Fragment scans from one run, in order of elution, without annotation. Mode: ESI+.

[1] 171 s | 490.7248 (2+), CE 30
mass|Relative
418.2295|100
138.0549|78
126.0550|76
168.0655|40
204.0860|31
186.0755|23
144.0656|20
327.1666|18
129.1021|17
532.2725|17
401.2027|17
150.0543|16
210.0764|15
419.2348|13
261.1564|12
127.0869|9
282.1442|9
355.1610|9

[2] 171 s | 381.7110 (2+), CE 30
mass|Relative
136.0757|100
129.1022|35
215.1389|22
181.0971|16
239.1501|13
240.1327|12
147.0439|9
86.0964|9
297.1438|8
84.0809|7
137.0790|6
582.3257|5
119.0491|5
244.1651|4
156.0765|4
292.1299|4
343.2342|4

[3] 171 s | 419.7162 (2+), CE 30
mass|Relative
127.0866|100
155.0815|96
683.3485|79
612.3112|64
329.1927|47
555.2919|45
684.3500|29
226.1188|21
613.3143|20
458.2384|19
330.1958|19
278.1506|15
255.1447|13
115.0866|13
141.1024|12
556.2910|11
175.1192|11
283.1405|10

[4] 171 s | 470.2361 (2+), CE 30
mass|Relative
625.3051|100
147.0764|76
765.3996|65
197.1034|45
155.0815|44
173.0921|40
127.0865|40
361.6825|39
244.1295|30
597.3116|29
626.3087|27
793.3956|26
171.0763|25
260.1241|24
214.1302|22
226.1189|21
766.4014|21
101.0708|17

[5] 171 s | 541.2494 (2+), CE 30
mass|Relative
127.0866|100
471.2198|71
155.0815|60
301.1505|60
396.1880|58
781.3490|55
284.1240|53
226.1184|52
285.1570|50
115.0865|46
611.2770|42
171.0764|29
268.1288|26
593.2700|25
454.1909|23
368.1963|20
782.3566|19
763.3383|19

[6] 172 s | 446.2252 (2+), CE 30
mass|Relative
276.1190|100
171.0764|35
554.3043|20
625.3412|16
258.1085|16
143.0815|10
722.3936|10
143.1178|8
779.4166|8
497.2841|8
361.7002|7
129.1023|6
141.1023|6
127.0867|5
169.0970|5
155.0814|5
189.0871|5

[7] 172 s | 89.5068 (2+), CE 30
mass|Relative
77.9987|100
87.0040|88
113.9636|42
44.0495|24
42.0338|16
89.5067|9
131.9743|9
68.9932|8
82.9965|7
98.5119|6
87.5050|6
78.5000|6

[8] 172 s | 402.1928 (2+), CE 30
mass|Relative
148.0604|100
472.2408|59
102.0550|57
129.1024|44
130.0500|43
235.0922|39
86.0964|37
444.2457|29
258.1443|21
229.1547|20
373.1708|20
185.0919|18
157.0973|17
332.1444|17
240.1337|15
217.0830|14
470.2228|13
314.1366|13

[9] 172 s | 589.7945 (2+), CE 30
mass|Relative
809.4150|100
752.3940|57
226.1186|49
511.2870|34
810.4167|32
568.3085|28
259.1400|20
920.4490|20
753.3960|18
517.7679|17
518.2631|17
283.1405|15
414.2347|14
509.2508|14
242.1133|12
155.0816|11
127.0868|11
655.3386|11

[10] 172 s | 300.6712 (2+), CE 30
mass|Relative
143.1178|100
86.0964|93
70.0651|58
183.1491|30
260.1603|25
171.0763|23
430.2296|23
242.1499|19
128.0706|19
129.1022|16
86.0600|15
317.1815|12
155.0812|11
145.0973|10
171.1127|10
84.0809|10
72.0807|9
127.0864|8

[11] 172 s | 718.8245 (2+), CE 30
mass|Relative
244.1292|100
512.2535|71
511.2516|67
414.1978|51
1195.5220|42
171.0765|37
757.3288|37
628.2695|35
169.0973|34
513.2529|33
927.3952|33
415.2015|33
799.3395|32
928.3959|32
534.2361|31
629.2709|31
682.3210|30
655.7974|30

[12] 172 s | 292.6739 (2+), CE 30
mass|Relative
143.1178|100
86.0964|66
414.2350|38
244.1654|32
207.6210|24
301.1869|24
70.0651|21
84.0808|15
129.1022|14
86.0600|14
171.0764|11
226.1548|10
147.1127|9
171.1129|9
415.2383|7
144.1215|6
155.0815|5
72.0807|5

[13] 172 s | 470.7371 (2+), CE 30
mass|Relative
301.1504|100
244.1294|85
155.0813|82
625.3046|79
226.1184|64
147.0764|60
127.0866|49
765.4000|47
197.1037|37
173.0920|35
626.3084|22
361.6826|22
171.0767|21
597.3087|20
570.2866|20
169.0969|20
793.3961|20
101.0710|19

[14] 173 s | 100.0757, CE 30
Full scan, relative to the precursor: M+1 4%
mass|Relative
100.0756|100
100.0395|1

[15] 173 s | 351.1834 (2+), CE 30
mass|Relative
143.1179|100
86.0601|82
266.1295|78
86.0964|74
531.2523|63
267.1339|54
418.2045|53
266.6315|18
532.2559|15
147.0759|14
129.1021|13
171.1127|12
315.1548|12
361.1832|12
84.0808|11
514.2224|10
474.2310|9
232.1407|8

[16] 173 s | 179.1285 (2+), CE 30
mass|Relative
70.0652|100
84.0808|44
86.0964|34
129.1022|34
179.1284|11
260.1969|11
147.1129|7
243.1700|7
69.0699|7
226.1551|5
132.1019|4
99.5837|4

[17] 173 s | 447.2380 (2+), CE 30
mass|Relative
554.3041|100
625.3416|78
171.0764|51
722.3939|47
779.4153|40
497.2835|38
141.1021|36
361.7004|34
143.0815|28
555.3066|27
127.0866|27
626.3439|26
155.0816|24
169.0970|23
226.1186|23
277.1224|18
723.3963|17
276.1189|16

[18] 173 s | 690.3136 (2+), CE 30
mass|Relative
187.1077|100
454.2295|72
357.1771|41
628.2687|37
798.3378|37
448.1988|35
926.3961|34
756.3270|33
624.2985|27
1065.4652|25
626.2836|23
171.0766|22
1193.5242|21
1251.5713|18
728.3313|17
895.3918|16
533.2338|16
1165.5187|14

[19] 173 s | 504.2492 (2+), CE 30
mass|Relative
651.3211|100
357.1767|36
623.3258|36
197.1034|30
260.1243|29
652.3229|26
624.3055|21
171.0763|20
374.6903|18
289.6555|18
217.1181|17
214.1299|17
326.1640|16
241.1289|16
481.2510|13
155.0815|12
127.0864|10
384.1993|8

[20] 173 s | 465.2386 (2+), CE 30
mass|Relative
560.2674|100
257.1244|56
129.1022|54
356.1929|44
186.1236|38
129.0659|32
342.2141|30
280.6373|25
561.2703|23
101.0710|21
228.0980|20
229.1293|20
197.1283|20
155.0816|18
171.0763|18
268.1652|18
200.1028|17
243.1451|16

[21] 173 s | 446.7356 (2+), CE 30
mass|Relative
276.1189|100
554.3041|83
625.3414|67
171.0763|63
779.4158|35
361.7006|34
497.2829|33
722.3938|31
143.0816|27
141.1023|24
169.0972|20
626.3442|18
155.0815|17
555.3073|17
127.0866|16
258.1085|14
226.1186|13
780.4202|12

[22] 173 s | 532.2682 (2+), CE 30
mass|Relative
554.3043|100
722.3943|85
361.7007|83
779.4154|64
625.3416|51
446.7352|50
171.0765|47
497.2830|44
892.4632|41
172.0713|27
362.2024|25
268.0929|24
723.3992|24
780.4192|22
143.0815|20
555.3066|20
447.2373|20
127.0502|19

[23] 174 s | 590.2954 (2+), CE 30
mass|Relative
809.4149|100
752.3937|73
226.1187|50
810.4171|43
511.2881|32
753.3983|29
568.3083|27
920.4492|26
518.2636|21
259.1398|19
414.2350|17
517.7671|16
509.2500|15
921.4553|14
283.1410|13
655.3405|13
127.0866|13
155.0815|12

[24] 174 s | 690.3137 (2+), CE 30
mass|Relative
187.1077|100
454.2298|60
357.1770|39
455.2331|35
927.3989|31
448.6997|27
628.2678|27
798.3368|26
799.3384|26
756.3289|24
757.3290|24
171.0764|23
1194.5209|21
625.2987|20
1066.4629|19
626.7821|19
926.3953|19
629.2723|19

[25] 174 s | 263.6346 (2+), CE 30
mass|Relative
84.0443|100
110.0712|47
227.1136|47
86.0964|29
397.2192|11
308.1714|10
141.0658|9
340.1974|7
102.0549|7
251.1502|7
209.1032|6
290.1609|6
90.0549|6
143.1178|5
169.0607|5
166.0611|5
199.1131|5

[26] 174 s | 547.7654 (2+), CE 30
mass|Relative
780.3633|100
513.2416|35
343.1723|30
781.3663|30
752.3674|23
315.1703|21
147.0764|20
305.6504|19
582.2902|16
390.6856|16
920.4575|16
485.2384|15
948.4520|11
610.2949|11
169.0964|11
495.2300|9
141.1023|8
753.3713|8

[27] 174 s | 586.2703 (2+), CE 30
mass|Relative
187.1077|100
985.4324|41
900.4161|39
155.0815|35
244.1292|33
127.0865|24
957.4368|24
760.3225|22
928.4149|20
986.4364|17
901.4183|13
958.4396|9
188.1110|8
929.4133|7
602.2544|6
226.1181|6
761.3237|6
358.1826|5

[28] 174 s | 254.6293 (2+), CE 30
mass|Relative
84.0444|100
110.0712|54
227.1137|44
86.0964|28
141.0659|8
209.1029|7
143.1177|7
308.1715|6
290.1609|6
166.0608|6
251.1501|6
397.2194|5
169.0607|5
340.1978|5
90.0550|5

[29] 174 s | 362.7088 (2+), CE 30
mass|Relative
143.1178|100
554.3042|95
400.2303|41
249.1450|27
127.0865|25
555.3068|25
171.1127|24
329.1931|19
155.0813|16
497.2824|15
312.1664|10
537.2787|10
332.1824|8
255.1447|8
401.2329|7
249.6461|6
144.1215|5
277.6557|5

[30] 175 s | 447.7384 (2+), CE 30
mass|Relative
555.3068|100
277.1223|96
171.0764|88
626.3442|86
554.3038|80
276.1189|75
780.4180|58
143.0815|52
362.2027|51
141.1022|44
723.3948|44
625.3412|40
498.2866|37
497.2826|36
169.0974|34
143.1179|33
155.0817|31
172.0799|30

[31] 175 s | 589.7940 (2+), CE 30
mass|Relative
810.4163|100
809.4177|91
752.3926|89
518.2607|67
753.3956|64
511.2865|45
518.7620|43
568.3106|42
226.1188|41
938.4634|41
811.4196|35
127.0865|32
921.4528|31
155.0819|25
414.2368|23
242.1141|22
569.3156|22
284.1218|21

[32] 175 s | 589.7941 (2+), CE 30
mass|Relative
809.4161|100
752.3930|71
226.1184|38
810.4175|38
568.3088|30
518.2612|28
511.2872|28
753.3981|21
920.4529|21
414.2349|18
509.2503|18
938.4606|15
155.0810|14
655.3375|13
518.7621|13
242.1132|13
259.1385|13
284.1244|12

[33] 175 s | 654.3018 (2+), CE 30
mass|Relative
357.1768|100
1122.5164|99
951.4272|88
260.1239|60
624.2995|40
1123.5179|39
952.4274|37
923.4355|34
514.2372|31
169.0607|31
186.0877|30
171.0761|29
766.3484|28
1007.4912|24
632.3079|24
794.3668|21
781.3617|19
155.0815|19

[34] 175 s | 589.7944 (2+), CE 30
mass|Relative
809.4147|100
752.3936|69
810.4175|37
226.1185|35
511.2886|31
518.2606|31
568.3098|26
753.3965|24
938.4581|20
920.4478|20
127.0866|16
655.3409|14
155.0814|14
242.1135|13
509.2522|13
414.2358|13
259.1403|12
227.1007|12

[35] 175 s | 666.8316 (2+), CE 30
mass|Relative
809.4152|100
752.3935|54
511.2869|41
1034.5255|40
155.0815|39
1178.5820|31
810.4160|29
568.3094|28
517.7668|23
1091.5475|23
920.4486|22
414.2356|20
226.1187|19
224.1028|18
1035.5253|18
1179.5820|17
753.3939|15
299.1348|15

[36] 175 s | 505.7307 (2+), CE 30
mass|Relative
244.1290|100
155.0813|29
639.2712|19
127.0867|15
454.1913|14
245.1323|13
339.1673|11
528.2388|10
147.0763|8
467.2262|7
767.3284|7
226.1187|6
542.2187|6
268.1288|6
640.2714|5
171.0764|5
396.1867|5
242.1136|5

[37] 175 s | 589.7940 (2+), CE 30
mass|Relative
809.4154|100
752.3948|72
810.4183|38
518.2585|35
511.2886|34
568.3091|32
226.1186|26
938.4625|24
753.3944|24
920.4446|22
227.1013|18
414.2370|17
127.0867|16
284.1227|16
155.0812|15
242.1130|15
259.1404|14
199.1077|12

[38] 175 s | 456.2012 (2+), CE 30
mass|Relative
127.0865|100
189.0870|92
286.1397|89
155.0814|85
187.1076|60
244.1289|33
626.2601|33
171.0761|31
562.2636|17
268.1289|17
505.2385|16
456.2061|14
343.1611|13
408.1902|12
569.2423|12
472.1870|10
627.2617|10
367.1607|9

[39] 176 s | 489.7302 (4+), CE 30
mass|Relative
684.3001|100
426.2090|84
599.2656|80
412.2308|74
329.1932|70
476.2284|66
684.8022|57
599.7665|46
670.3000|45
585.2690|44
726.8447|38
598.2583|37
214.1296|36
380.1961|31
171.0768|28
600.2692|27
670.8077|25
483.2313|25

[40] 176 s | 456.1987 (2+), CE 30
mass|Relative
286.1396|100
127.0866|85
189.0870|79
155.0814|74
187.1078|50
171.0762|34
244.1293|28
626.2600|27
268.1293|18
343.1610|14
562.2620|14
505.2412|13
569.2388|11
472.1858|10
129.1020|10
408.1878|8
339.1680|8
627.2604|7

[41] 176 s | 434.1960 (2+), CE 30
mass|Relative
438.1982|100
159.0764|60
511.2508|40
141.0659|35
171.0766|28
268.1289|25
187.0714|24
414.1982|21
244.1291|20
439.2004|19
102.0549|18
155.0814|15
127.0864|14
512.2552|11
624.2626|10
301.1508|9
124.0395|8
147.0762|7

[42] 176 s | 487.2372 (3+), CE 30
mass|Relative
554.3048|100
317.1456|85
171.0766|58
242.1134|53
566.2310|46
497.2836|41
495.1955|36
653.3739|33
894.4768|32
288.1558|28
555.3091|24
807.3344|23
249.1451|23
736.3029|22
781.4342|21
400.2308|21
313.1866|20
245.1131|19

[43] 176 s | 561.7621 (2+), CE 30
mass|Relative
766.3482|100
357.1767|49
260.1239|33
767.3510|27
329.1566|22
738.3502|19
624.2978|17
171.0763|17
298.6429|15
432.2052|13
499.2207|12
383.6786|11
596.2772|10
651.3210|9
268.1288|9
347.1694|8
127.0866|8
694.3625|8

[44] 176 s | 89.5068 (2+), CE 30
mass|Relative
77.9988|100
87.0040|90
113.9636|38
44.0495|34
42.0338|12
89.5068|10
131.9744|8
98.5120|7
87.5051|5
68.9938|5
82.9965|5
78.5003|5

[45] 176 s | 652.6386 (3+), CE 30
mass|Relative
631.6392|100
631.3052|85
631.9734|57
426.2097|35
652.6389|35
734.3575|21
632.3076|20
647.8307|19
733.8525|18
648.3304|17
598.2593|17
625.9657|13
625.6295|11
599.2610|10
695.3813|9
994.4943|9
427.2112|8
766.3504|8

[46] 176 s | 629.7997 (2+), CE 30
mass|Relative
272.1605|100
329.1824|39
586.2828|38
197.1284|37
843.3836|36
337.1879|36
254.1497|35
169.1334|34
155.0817|30
143.1179|25
422.1967|15
226.1550|14
536.2476|13
365.1839|13
358.1371|13
159.0765|12
266.1138|11
844.3932|11

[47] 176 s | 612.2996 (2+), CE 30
mass|Relative
286.1396|100
456.2089|69
171.0764|22
268.1290|12
454.2295|10
189.0870|10
343.1611|8
425.2145|7
155.0814|5
381.1764|5

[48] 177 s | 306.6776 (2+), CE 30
mass|Relative
143.1178|100
129.1022|86
86.0600|81
442.2406|74
86.0964|69
221.6238|67
70.0651|51
159.0914|39
171.0765|37
329.1934|36
72.0808|30
286.1395|29
189.0870|23
289.1176|23
272.1718|20
443.2432|15
222.1256|14
425.2151|14

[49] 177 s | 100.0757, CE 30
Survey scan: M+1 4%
mass|Relative
100.0757|100
100.0396|1

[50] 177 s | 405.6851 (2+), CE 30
mass|Relative
438.1982|100
159.0764|97
187.1074|83
454.2304|75
141.0658|69
171.0763|49
187.0722|44
357.1780|35
86.0600|33
102.0549|30
268.1291|30
155.0816|24
86.0964|20
244.1291|20
439.2010|18
127.0865|17
124.0392|16
455.2344|15

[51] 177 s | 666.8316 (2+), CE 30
mass|Relative
809.4152|100
810.4178|96
752.3945|75
155.0814|67
1035.5245|59
1179.5760|58
753.3958|55
511.2881|50
518.2633|44
1092.5461|36
224.1032|32
568.3088|30
414.2348|29
920.4373|27
242.1124|26
512.2915|25
518.7659|25
1036.5228|25

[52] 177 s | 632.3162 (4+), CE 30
mass|Relative
760.8948|100
675.8600|99
761.3951|84
676.3610|75
627.3337|47
539.9496|37
704.3702|36
540.2845|34
761.8945|34
752.3177|29
730.3860|29
627.8342|29
1253.6575|28
908.4128|27
268.1289|25
676.8596|25
704.8690|19
450.9106|18

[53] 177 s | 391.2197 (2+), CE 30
mass|Relative
554.3046|100
86.0964|53
497.2831|45
129.1023|40
249.1453|38
127.0865|34
555.3066|30
400.2316|30
101.0709|26
155.0814|26
84.0808|25
329.1931|21
653.3758|18
129.0660|18
86.0600|17
143.1177|17
312.1659|15
120.0808|14

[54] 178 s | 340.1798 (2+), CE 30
mass|Relative
110.0712|100
436.2300|96
244.1291|96
323.1461|95
147.0763|83
266.1246|82
408.2350|71
227.1022|55
86.0964|50
305.1355|39
130.0498|26
155.0927|23
437.2325|22
249.0979|21
84.0444|21
115.0866|20
288.1092|14
299.1713|14

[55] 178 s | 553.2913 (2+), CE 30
mass|Relative
821.4262|100
129.1022|71
764.4052|67
667.3524|66
382.7061|63
822.4293|32
157.0971|22
765.4086|22
466.2420|19
383.2083|18
668.3548|17
878.4470|17
334.1804|16
932.4582|15
127.0864|14
186.0872|13
168.0772|13
949.4838|13

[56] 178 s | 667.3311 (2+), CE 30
mass|Relative
809.4166|100
752.3927|62
155.0815|44
511.2858|41
1035.5200|36
810.4182|34
1179.5719|32
568.3085|28
667.3404|24
224.1026|22
1034.5281|22
518.2604|21
1178.5912|21
753.3964|20
242.1135|19
414.2347|18
1092.5356|17
1091.5442|16

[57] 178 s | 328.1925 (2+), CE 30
mass|Relative
86.0964|100
414.2347|69
244.1655|32
584.3400|17
301.1870|17
70.0652|13
415.2380|12
226.1550|10
129.1024|9
129.0659|9
171.0764|8
101.0709|8
86.0600|7
84.0807|7
72.0808|6
207.6206|5
147.1128|5
127.0866|5

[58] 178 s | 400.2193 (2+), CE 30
mass|Relative
244.1292|100
155.0814|69
187.1076|67
127.0865|33
129.1022|28
382.2091|22
86.0965|18
215.1393|17
101.0711|11
157.0971|10
86.0600|10
84.0807|9
169.1337|9
430.2304|8
129.0659|7
226.1182|7
171.0767|6
133.0608|6

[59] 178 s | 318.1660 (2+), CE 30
mass|Relative
120.0807|100
177.1022|94
159.0764|83
86.0964|79
187.0712|40
141.0659|40
70.0651|39
132.1018|30
260.1604|27
171.0764|27
242.1498|23
86.0600|22
430.2297|22
128.0706|16
243.1322|14
145.0974|13
189.1235|12
201.1235|12

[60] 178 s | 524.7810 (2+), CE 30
mass|Relative
821.4263|100
667.3521|54
822.4304|33
117.1022|28
382.7063|25
764.4037|21
127.0867|19
228.1345|18
110.0714|14
211.1077|14
554.3050|14
341.2191|13
668.3580|12
155.0813|12
497.2825|10
932.4622|9
334.1793|9
804.4035|8

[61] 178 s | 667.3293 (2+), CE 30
mass|Relative
809.4143|100
752.3927|72
155.0815|69
511.2875|47
810.4200|45
1035.5144|37
1179.5760|32
518.2608|31
568.3089|28
920.4468|27
753.3909|26
1092.5498|24
224.1028|23
1178.5972|22
281.1245|21
1034.5298|20
242.1135|19
938.4642|18

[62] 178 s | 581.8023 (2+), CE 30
mass|Relative
878.4474|100
129.1022|84
724.3732|78
411.2168|74
821.4261|72
879.4491|42
411.7175|27
822.4268|27
725.3747|25
362.6905|23
494.7511|21
157.0970|20
611.3260|20
989.4824|18
554.3046|15
127.0866|14
329.1934|13
186.0873|13

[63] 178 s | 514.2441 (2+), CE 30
mass|Relative
187.1077|100
841.3790|48
155.0814|41
127.0866|30
756.3640|29
244.1293|28
616.2686|23
784.3597|17
712.3486|15
842.3852|14
129.1024|10
769.3966|9
813.3895|9
757.3641|8
785.3701|6
226.1187|6
713.3300|6
188.1105|6

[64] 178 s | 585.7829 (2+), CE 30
mass|Relative
492.7323|100
407.6975|54
159.1128|46
493.2337|43
570.2998|42
920.4587|28
460.7331|22
375.6982|21
171.0764|19
436.2085|15
513.2776|15
984.4573|15
408.1968|15
717.3351|13
187.1078|12
143.0816|10
653.3361|10
871.4091|10

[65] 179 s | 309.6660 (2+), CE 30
mass|Relative
120.0807|100
177.1022|94
414.2347|44
244.1656|42
301.1870|26
207.6207|24
70.0651|19
86.0964|19
129.1022|18
84.0807|17
86.0600|14
171.0763|12
226.1549|12
147.1127|10
178.1059|9
121.0844|7
415.2378|7
286.1391|6

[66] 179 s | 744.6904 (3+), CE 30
mass|Relative
954.4525|100
784.3831|89
187.0713|83
159.0764|69
955.4534|52
526.2559|49
944.4636|46
1181.5568|42
944.9654|41
687.3308|41
837.4210|38
841.4069|35
785.3879|33
1051.5093|32
1108.5288|30
526.7570|30
973.4738|29
1025.4630|29

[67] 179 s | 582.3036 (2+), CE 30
mass|Relative
878.4495|100
129.1023|92
724.3727|82
821.4260|78
411.2169|74
879.4486|53
822.4279|41
411.7180|37
725.3766|35
157.0968|28
362.6905|24
611.3268|21
186.0875|18
554.3090|18
989.4818|18
127.0866|17
495.2515|17
494.7530|16

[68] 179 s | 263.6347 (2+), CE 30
mass|Relative
84.0444|100
110.0712|76
227.1138|73
86.0964|60
130.0498|55
196.5999|42
157.1335|37
244.1656|25
70.0651|23
96.0445|20
232.1184|18
251.1505|17
90.0550|17
340.1982|16
341.2182|15
124.0389|13
143.1177|12
255.1200|11

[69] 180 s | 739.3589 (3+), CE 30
mass|Relative
938.4575|100
768.3894|57
518.2595|53
936.4662|47
187.0714|45
159.0764|39
939.4615|36
964.9767|36
936.9677|35
965.4788|33
671.3369|30
1181.5580|29
518.7604|28
825.4103|26
1092.5345|23
837.4232|23
852.4207|22
1025.4648|19

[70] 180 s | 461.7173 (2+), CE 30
mass|Relative
535.2512|100
679.3039|66
511.2511|62
244.1295|58
414.1970|50
268.1296|45
155.0816|43
127.0866|37
661.2972|30
171.0765|28
169.0972|23
536.2537|21
412.1819|21
568.2698|19
242.1133|19
680.3048|18
129.1020|18
355.1594|18

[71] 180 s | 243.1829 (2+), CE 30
mass|Relative
193.1384|100
102.0913|38
345.2383|31
243.1829|25
202.1074|24
123.1168|21
193.6400|20
85.0648|14
302.1964|13
173.1228|12
57.0699|10
164.6095|9
62.0601|8
215.1516|8
324.2168|6
346.2418|5
81.0699|5
86.0964|4

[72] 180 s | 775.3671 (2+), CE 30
mass|Relative
187.1077|100
244.1292|48
679.3409|45
155.0816|38
412.2198|26
582.2872|25
736.3633|24
1363.6204|16
1138.5143|16
493.2397|15
1306.5966|14
871.3923|14
814.3658|14
186.1233|11
1364.6296|11
226.1185|11
680.3434|10
1307.6079|9

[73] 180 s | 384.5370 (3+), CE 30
mass|Relative
314.6513|100
363.1775|50
266.1247|32
315.1518|30
236.6247|28
628.2949|25
217.1181|23
296.1609|23
259.1353|22
405.7220|21
183.1495|20
500.2356|19
300.6534|15
419.7197|15
363.6776|13
199.1075|13
406.2231|11
249.0989|10

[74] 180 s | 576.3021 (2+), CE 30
mass|Relative
314.1710|100
217.1181|58
314.6510|40
363.1775|38
235.1188|23
266.1245|21
628.2952|19
573.3138|17
838.4319|15
419.7188|13
405.7225|11
500.2373|9
545.3170|8
155.0937|8
195.1130|7
315.1710|7
810.4376|6
183.1492|6

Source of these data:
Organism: Lacticaseibacillus casei
Instrument: Thermo Orbitrap Exploris 120
Sample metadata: genotype: evolved strain; time: 2 hours; method: positive ion mode, reversed phase; medium: MRS; treatment: hydrogen peroxide oxidative stress; material: bacterial cells; dose: 1.5 mM
Data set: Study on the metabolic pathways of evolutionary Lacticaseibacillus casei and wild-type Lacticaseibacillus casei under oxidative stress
